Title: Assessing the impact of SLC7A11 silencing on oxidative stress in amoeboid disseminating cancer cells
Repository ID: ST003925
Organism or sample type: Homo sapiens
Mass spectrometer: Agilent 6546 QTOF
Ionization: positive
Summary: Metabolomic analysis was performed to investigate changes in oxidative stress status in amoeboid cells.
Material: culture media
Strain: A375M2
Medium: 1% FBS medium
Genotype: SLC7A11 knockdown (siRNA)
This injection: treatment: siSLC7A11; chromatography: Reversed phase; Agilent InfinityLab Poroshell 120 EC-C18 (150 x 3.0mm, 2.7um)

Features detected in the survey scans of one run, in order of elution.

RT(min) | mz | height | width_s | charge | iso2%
10.42 | 298.867 | 1.3e4 | 10 | - | -
10.42 | 528.196 | 8.7e3 | 10 | 1 | -
10.42 | 239.965 | 7.0e3 | 23 | - | -
10.42 | 408.168 | 6.1e3 | 19 | - | -
10.43 | 323.157 | 2.1e4 | 8 | 1 | 14
10.43 | 277.152 | 9.1e3 | 7 | - | -
10.43 | 881.833 | 6.5e3 | 8 | 2 | -
10.45 | 701.386 | 4.3e4 | 5 | 1 | 9
10.45 | 362.188 | 4.1e4 | 5 | 2 | -
10.45 | 197.126 | 3.1e4 | 23 | - | -
10.45 | 295.112 | 1.5e4 | 7 | - | -
10.45 | 881.335 | 7.8e3 | 7 | 2 | -
10.47 | 345.139 | 3.0e4 | 6 | - | -
10.47 | 198.939 | 1.5e4 | 25 | - | -
10.47 | 260.183 | 1.3e4 | 5 | - | -
10.47 | 696.432 | 7.5e3 | 4 | - | -
10.47 | 870.345 | 7.3e3 | 7 | 2 | -
10.48 | 470.182 | 2.6e4 | 5 | 1 | -
10.50 | 548.142 | 1.0e4 | 16 | 1 | -
10.52 | 252.863 | 1.1e4 | 20 | - | -
10.52 | 505.137 | 1.1e4 | 8 | 1 | -
10.52 | 213.067 | 8.1e3 | 6 | - | -
10.52 | 440.170 | 7.9e3 | 6 | - | -
10.52 | 456.823 | 7.5e3 | 22 | - | -
10.52 | 350.982 | 6.9e3 | 13 | - | -
10.52 | 383.029 | 6.4e3 | 10 | - | -
10.53 | 382.925 | 2.8e4 | 13 | 1 | -
10.53 | 388.941 | 2.4e4 | 11 | - | -
10.53 | 210.041 | 1.5e4 | 11 | - | -
10.53 | 233.080 | 1.1e4 | 9 | - | -
10.53 | 693.026 | 7.0e3 | 9 | - | -
10.53 | 478.132 | 6.7e3 | 10 | - | -
10.53 | 340.877 | 6.7e3 | 12 | - | -
10.53 | 687.012 | 6.5e3 | 11 | - | -
10.55 | 366.959 | 3.9e4 | 11 | 1 | -
10.55 | 625.146 | 2.2e4 | 8 | 1 | 11
10.55 | 479.119 | 1.8e4 | 8 | 1 | -
10.55 | 327.075 | 1.4e4 | 10 | 1 | -
10.55 | 540.984 | 1.4e4 | 8 | - | -
10.55 | 467.086 | 1.4e4 | 8 | 1 | -
10.55 | 619.129 | 1.3e4 | 7 | 1 | -
10.55 | 534.968 | 1.2e4 | 10 | 1 | -
10.55 | 125.026 | 1.2e4 | 11 | - | -
10.55 | 305.081 | 1.1e4 | 9 | - | -
10.55 | 777.190 | 9.5e3 | 7 | 1 | -
10.55 | 215.020 | 9.2e3 | 11 | - | -
10.55 | 771.172 | 8.4e3 | 8 | 1 | -
10.55 | 194.064 | 7.4e3 | 13 | - | -
10.55 | 237.002 | 7.1e3 | 14 | - | -
10.57 | 745.412 | 3.0e4 | 6 | 1 | 13
10.57 | 157.016 | 2.6e4 | 10 | - | -
10.57 | 169.015 | 1.6e4 | 11 | - | -
10.57 | 384.201 | 1.6e4 | 6 | 2 | -
10.57 | 294.977 | 1.2e4 | 9 | - | -
10.57 | 123.010 | 7.5e3 | 11 | - | -
10.57 | 267.154 | 6.6e3 | 7 | - | -
10.57 | 122.080 | 6.0e3 | 10 | - | -
10.58 | 141.021 | 7.0e3 | 13 | - | -
10.60 | 238.043 | 2.3e4 | 7 | 1 | -
10.60 | 384.069 | 8.3e3 | 6 | - | -
10.62 | 272.183 | 1.3e4 | 5 | - | -
10.62 | 407.988 | 1.2e4 | 6 | - | -
10.62 | 216.061 | 8.4e3 | 7 | - | -
10.62 | 504.175 | 6.9e3 | 6 | - | -
10.63 | 816.028 | 4.0e4 | 5 | 1 | -
10.63 | 816.629 | 2.7e4 | 6 | - | -
10.63 | 232.025 | 1.8e4 | 7 | - | -
10.63 | 815.827 | 1.8e4 | 5 | - | -
10.63 | 816.829 | 1.8e4 | 5 | - | -
10.63 | 297.085 | 1.6e4 | 8 | - | -
10.63 | 820.823 | 1.6e4 | 5 | - | -
10.63 | 384.149 | 1.6e4 | 6 | - | -
10.63 | 820.624 | 1.5e4 | 5 | - | -
10.63 | 823.819 | 9.5e3 | 6 | - | -
10.63 | 362.167 | 8.8e3 | 5 | - | -
10.63 | 1025.026 | 8.7e3 | 5 | - | -
10.63 | 196.915 | 7.9e3 | 6 | - | -
10.63 | 824.016 | 7.9e3 | 5 | - | -
10.63 | 1036.519 | 6.3e3 | 5 | - | -
10.63 | 969.755 | 6.1e3 | 5 | 2 | -
10.63 | 1036.776 | 6.0e3 | 4 | - | -
10.65 | 816.429 | 4.1e4 | 5 | - | -
10.65 | 1020.033 | 3.8e4 | 6 | 1 | -
10.65 | 1019.783 | 3.7e4 | 6 | 2 | -
10.65 | 1025.529 | 2.2e4 | 6 | 2 | -
10.65 | 1020.534 | 2.1e4 | 6 | - | -
10.65 | 314.168 | 1.8e4 | 8 | 1 | -
10.65 | 1025.277 | 1.7e4 | 6 | 2 | -
10.65 | 1019.533 | 1.5e4 | 6 | - | -
10.65 | 438.202 | 1.5e4 | 4 | - | -
10.65 | 1031.023 | 1.5e4 | 5 | 2 | -
10.65 | 820.424 | 1.2e4 | 5 | - | -
10.65 | 481.170 | 1.0e4 | 11 | 1 | -
10.65 | 821.025 | 1.0e4 | 5 | - | -
10.65 | 1030.768 | 9.8e3 | 5 | 2 | -
10.65 | 1029.521 | 9.3e3 | 5 | 2 | -
10.65 | 798.621 | 9.0e3 | 5 | - | -
10.65 | 799.022 | 8.1e3 | 4 | - | -
10.65 | 823.617 | 6.5e3 | 4 | - | -
10.65 | 323.143 | 6.2e3 | 6 | - | -
10.65 | 1029.278 | 6.1e3 | 7 | 2 | -
10.65 | 268.162 | 6.0e3 | 7 | - | -
10.65 | 799.221 | 6.0e3 | 5 | - | -
10.67 | 260.183 | 1.9e4 | 5 | - | -
10.67 | 406.213 | 1.8e4 | 5 | - | -
10.67 | 789.438 | 1.8e4 | 6 | 1 | -
10.67 | 295.112 | 1.2e4 | 5 | - | -
10.67 | 798.823 | 9.2e3 | 4 | - | -
10.67 | 293.144 | 7.1e3 | 7 | - | -
10.67 | 201.068 | 7.0e3 | 5 | - | -
10.67 | 184.041 | 6.6e3 | 12 | - | -
10.67 | 353.154 | 6.5e3 | 6 | - | -
10.67 | 197.987 | 6.0e3 | 4 | - | -
10.68 | 230.046 | 3.9e4 | 13 | 1 | -
10.68 | 336.150 | 1.9e4 | 9 | - | -
10.68 | 390.156 | 1.6e4 | 4 | - | -
10.68 | 841.038 | 1.1e4 | 8 | - | -
10.68 | 586.027 | 9.4e3 | 13 | - | -
10.68 | 841.642 | 9.3e3 | 4 | - | -
10.70 | 416.082 | 2.2e4 | 9 | 1 | -
10.70 | 1051.041 | 1.7e4 | 8 | 2 | -
10.70 | 1407.581 | 1.7e4 | 4 | 1 | -
10.70 | 1135.473 | 1.7e4 | 3 | - | -
10.70 | 841.437 | 1.5e4 | 5 | - | -
10.70 | 841.238 | 1.3e4 | 5 | - | -
10.70 | 509.003 | 1.3e4 | 9 | - | -
10.70 | 370.095 | 1.3e4 | 5 | - | -
10.70 | 425.155 | 1.3e4 | 8 | - | -
10.70 | 447.137 | 1.2e4 | 4 | - | -
10.70 | 1056.796 | 1.0e4 | 7 | - | -
10.70 | 694.204 | 8.7e3 | 4 | - | -
10.70 | 1056.541 | 7.8e3 | 6 | 2 | -
10.70 | 1052.044 | 7.0e3 | 6 | 2 | -
10.70 | 1056.783 | 6.7e3 | 7 | 2 | -
10.70 | 950.340 | 6.4e3 | 6 | - | -
10.70 | 132.101 | 6.4e3 | 7 | - | -
10.72 | 1129.458 | 4.2e4 | 4 | 1 | 21
10.72 | 1107.475 | 3.7e4 | 6 | 1 | 21
10.72 | 1113.481 | 2.7e4 | 5 | 1 | 36
10.72 | 493.036 | 2.4e4 | 9 | 1 | -
10.72 | 317.085 | 2.3e4 | 6 | 1 | -
10.72 | 110.974 | 1.8e4 | 9 | - | -
10.72 | 1051.294 | 1.8e4 | 7 | 2 | -
10.72 | 647.018 | 1.6e4 | 8 | - | -
10.72 | 341.099 | 1.5e4 | 8 | - | -
10.72 | 515.019 | 1.0e4 | 8 | - | -
10.72 | 666.205 | 9.7e3 | 7 | - | -
10.72 | 1051.056 | 9.6e3 | 8 | 2 | -
10.72 | 765.142 | 9.1e3 | 7 | 1 | -
10.72 | 1021.280 | 8.0e3 | 6 | 1 | -
10.72 | 249.089 | 8.0e3 | 7 | - | -
10.72 | 793.138 | 7.8e3 | 4 | - | -
10.72 | 668.997 | 7.5e3 | 8 | - | -
10.72 | 100.075 | 7.4e3 | 8 | - | -
10.72 | 867.310 | 6.9e3 | 4 | - | -
10.72 | 955.267 | 6.9e3 | 5 | - | -
10.72 | 1385.587 | 6.7e3 | 5 | - | -
10.72 | 457.070 | 6.4e3 | 8 | - | -
10.72 | 425.049 | 6.3e3 | 7 | - | -
10.72 | 409.178 | 6.3e3 | 7 | - | -
10.72 | 941.102 | 6.2e3 | 7 | - | -
10.72 | 336.119 | 6.0e3 | 8 | - | -
10.72 | 253.047 | 6.0e3 | 8 | - | -
10.73 | 727.195 | 4.3e4 | 6 | 1 | -
10.73 | 158.116 | 3.2e4 | 7 | - | -
10.73 | 265.113 | 2.5e4 | 10 | 1 | -
10.73 | 749.174 | 2.1e4 | 7 | 1 | -
10.73 | 141.065 | 2.1e4 | 8 | - | -
10.73 | 325.121 | 1.6e4 | 9 | - | -
10.73 | 455.079 | 1.5e4 | 7 | 1 | -
10.73 | 677.145 | 1.5e4 | 6 | 1 | -
10.73 | 165.061 | 1.4e4 | 7 | - | -
10.73 | 211.386 | 1.4e4 | 7 | - | -
10.73 | 813.377 | 1.2e4 | 5 | 1 | -
10.73 | 771.156 | 1.2e4 | 6 | - | -
10.73 | 138.090 | 1.2e4 | 7 | - | -
10.73 | 1053.040 | 1.2e4 | 8 | - | -
10.73 | 933.282 | 1.2e4 | 6 | 1 | -
10.73 | 211.402 | 1.1e4 | 7 | - | -
10.73 | 1053.292 | 9.2e3 | 8 | - | -
10.73 | 477.064 | 8.7e3 | 7 | - | -
10.73 | 1123.441 | 8.7e3 | 5 | 1 | -
10.73 | 232.983 | 8.7e3 | 4 | - | -
10.73 | 845.319 | 8.4e3 | 5 | - | -
10.73 | 755.194 | 6.6e3 | 5 | - | -
10.73 | 589.188 | 6.5e3 | 4 | - | -
10.73 | 176.064 | 6.5e3 | 6 | - | -
10.73 | 1049.277 | 6.3e3 | 4 | - | -
10.73 | 211.439 | 6.2e3 | 4 | - | -
10.75 | 183.147 | 4.4e4 | 7 | 1 | -
10.75 | 655.163 | 3.7e4 | 6 | 1 | 11
10.75 | 318.139 | 3.6e4 | 6 | 1 | -
10.75 | 905.286 | 3.4e4 | 6 | 1 | 22
10.75 | 649.146 | 3.2e4 | 7 | 1 | 15
10.75 | 633.177 | 2.1e4 | 7 | 1 | 22
10.75 | 825.108 | 2.1e4 | 7 | 1 | -
10.75 | 114.054 | 2.0e4 | 7 | - | -
10.75 | 170.107 | 1.9e4 | 8 | - | -
10.75 | 833.463 | 1.3e4 | 5 | 1 | -
10.75 | 296.157 | 1.3e4 | 6 | - | -
